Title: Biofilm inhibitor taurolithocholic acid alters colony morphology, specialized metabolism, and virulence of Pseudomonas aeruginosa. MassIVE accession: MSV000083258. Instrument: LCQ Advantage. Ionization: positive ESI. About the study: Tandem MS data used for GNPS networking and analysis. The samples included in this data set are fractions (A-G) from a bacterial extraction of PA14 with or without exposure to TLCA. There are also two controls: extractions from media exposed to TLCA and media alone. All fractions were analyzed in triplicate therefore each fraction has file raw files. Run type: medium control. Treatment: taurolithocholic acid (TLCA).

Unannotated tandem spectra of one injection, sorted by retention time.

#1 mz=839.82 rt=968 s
{"ions": {"343.76": 0.49, "413.11": 0.25, "466.05": 0.62, "509.20": 0.12, "513.97": 0.25, "563.08": 0.26, "597.46": 0.25, "603.39": 0.23, "683.14": 0.09, "737.23": 0.33, "739.58": 0.05, "758.86": 0.38, "780.85": 0.34, "807.52": 0.21, "821.37": 1.00}}

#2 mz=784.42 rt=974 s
{"ions": {"293.83": 0.21, "325.81": 0.07, "340.76": 0.05, "344.01": 0.23, "355.17": 0.08, "360.01": 0.13, "399.47": 0.07, "411.28": 0.20, "413.18": 0.11, "414.20": 0.11, "414.98": 0.05, "428.25": 0.12, "441.14": 0.49, "455.95": 0.05, "458.10": 0.23, "588.10": 1.00, "633.40": 0.05, "634.56": 0.13, "667.02": 0.10, "668.12": 0.06, "693.73": 0.08, "701.64": 0.06, "719.85": 0.07, "740.15": 0.20, "741.39": 0.12, "751.96": 0.14, "768.57": 0.05, "781.64": 0.09}}

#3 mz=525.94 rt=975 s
{"ions": {"215.06": 0.29, "224.98": 0.08, "227.14": 0.08, "254.90": 0.03, "262.91": 0.14, "267.25": 0.03, "277.58": 0.06, "284.07": 0.05, "311.84": 0.61, "326.26": 0.22, "349.01": 0.03, "362.63": 0.08, "376.66": 0.07, "395.08": 1.00, "409.74": 0.19, "413.12": 0.12, "430.68": 0.08, "455.22": 0.09, "471.05": 0.11, "479.02": 0.12, "479.82": 0.06, "486.30": 0.16, "490.02": 0.06, "490.67": 0.05, "493.56": 0.09, "507.87": 0.17, "510.30": 0.16, "516.68": 0.29}}

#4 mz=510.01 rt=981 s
{"ions": {"205.71": 0.12, "284.83": 0.35, "322.75": 0.21, "325.89": 0.13, "337.18": 0.22, "339.72": 0.13, "346.77": 0.03, "372.11": 0.14, "380.43": 0.11, "393.28": 0.55, "395.00": 0.11, "409.28": 0.10, "410.11": 0.17, "420.18": 0.20, "444.21": 0.16, "470.67": 0.20, "479.90": 0.17, "483.04": 0.16, "490.62": 0.31, "491.52": 0.20, "501.11": 1.00}}

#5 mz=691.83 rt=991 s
{"ions": {"325.80": 0.41, "331.72": 0.72, "340.91": 0.16, "379.62": 0.55, "453.89": 0.54, "486.72": 0.21, "496.46": 0.67, "507.17": 0.36, "560.31": 0.13, "576.02": 0.28, "577.24": 0.33, "578.85": 0.29, "610.75": 0.29, "611.68": 0.34, "617.51": 0.61, "629.96": 0.28, "630.69": 0.49, "633.64": 0.52, "648.38": 0.52, "669.21": 0.39, "670.90": 0.36, "674.46": 1.00}}

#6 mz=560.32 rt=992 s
{"ions": {"210.95": 0.11, "240.85": 0.04, "242.79": 0.12, "257.07": 0.02, "284.12": 0.18, "338.67": 0.02, "404.57": 0.10, "415.11": 0.14, "416.23": 0.05, "418.34": 0.07, "427.56": 0.09, "428.53": 0.02, "443.04": 0.11, "447.07": 0.87, "448.04": 0.12, "449.62": 0.17, "461.06": 0.09, "485.10": 0.06, "492.98": 0.10, "502.32": 0.45, "507.48": 0.07, "514.25": 0.22, "514.88": 0.23, "524.04": 0.14, "537.62": 0.23, "541.82": 0.07, "551.65": 0.11, "560.10": 1.00}}

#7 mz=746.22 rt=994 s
{"ions": {"229.89": 0.20, "278.90": 0.14, "321.58": 0.10, "419.64": 0.14, "433.93": 0.36, "437.87": 0.43, "467.80": 0.41, "509.29": 0.24, "519.80": 0.08, "566.15": 0.06, "567.33": 0.69, "591.75": 0.21, "616.22": 0.19, "629.74": 0.45, "630.55": 0.19, "631.37": 1.00, "635.99": 0.53, "645.23": 0.14, "646.24": 0.25, "682.27": 0.19, "688.90": 0.20, "697.81": 0.08, "702.20": 0.11, "705.74": 0.36, "721.14": 0.22, "726.71": 0.12, "728.30": 0.56, "746.18": 0.35}}

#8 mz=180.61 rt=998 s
{"ions": {"120.74": 0.12, "122.62": 0.20, "124.91": 0.07, "133.39": 0.06, "134.71": 0.10, "148.50": 0.14, "150.84": 0.04, "162.76": 1.00, "164.01": 0.16, "166.14": 0.48, "180.91": 0.04}}

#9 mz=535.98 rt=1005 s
{"ions": {"190.81": 0.13, "196.70": 0.02, "229.20": 0.03, "244.51": 0.07, "298.42": 0.07, "322.23": 0.11, "326.08": 1.00, "350.56": 0.03, "362.13": 0.06, "367.96": 0.02, "385.96": 0.07, "419.68": 0.04, "420.95": 0.07, "421.85": 0.04, "432.44": 0.06, "438.47": 0.08, "452.93": 0.13, "458.50": 0.07, "470.96": 0.10, "479.20": 0.04, "486.64": 0.12, "489.56": 0.08, "498.20": 0.04, "512.18": 0.13, "516.47": 0.05, "518.87": 0.24, "521.38": 0.09, "527.27": 0.05}}

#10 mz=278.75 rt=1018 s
{"ions": {"148.83": 0.61, "166.69": 0.07, "174.75": 0.05, "180.30": 0.14, "198.78": 0.06, "204.46": 1.00, "214.88": 0.21, "219.79": 0.10, "231.95": 0.04, "236.36": 0.08, "260.65": 0.49, "261.90": 0.22, "263.68": 0.23, "264.76": 0.36}}

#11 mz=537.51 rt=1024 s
{"ions": {"229.87": 0.03, "282.83": 0.01, "290.04": 0.03, "314.31": 0.01, "326.04": 0.55, "327.07": 1.00, "366.96": 0.03, "375.79": 0.03, "404.98": 0.02, "406.83": 0.02, "425.14": 0.03, "430.36": 0.09, "440.70": 0.06, "456.49": 0.02, "460.89": 0.02, "488.87": 0.05, "490.94": 0.04, "495.97": 0.01, "502.14": 0.03, "504.10": 0.02, "506.19": 0.07, "509.11": 0.02, "514.00": 0.11, "518.79": 0.03, "519.91": 0.04, "524.43": 0.06, "526.58": 0.05, "529.03": 0.03}}

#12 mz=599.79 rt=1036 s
{"ions": {"292.92": 0.59, "308.79": 0.52, "335.74": 0.11, "355.53": 0.14, "370.39": 0.69, "386.24": 0.13, "411.53": 0.45, "434.33": 0.17, "467.06": 0.22, "486.08": 0.16, "501.07": 0.61, "504.01": 0.09, "538.30": 0.18, "554.33": 0.08, "570.79": 0.42, "571.45": 0.30, "572.61": 0.30, "581.85": 1.00, "589.99": 0.62}}
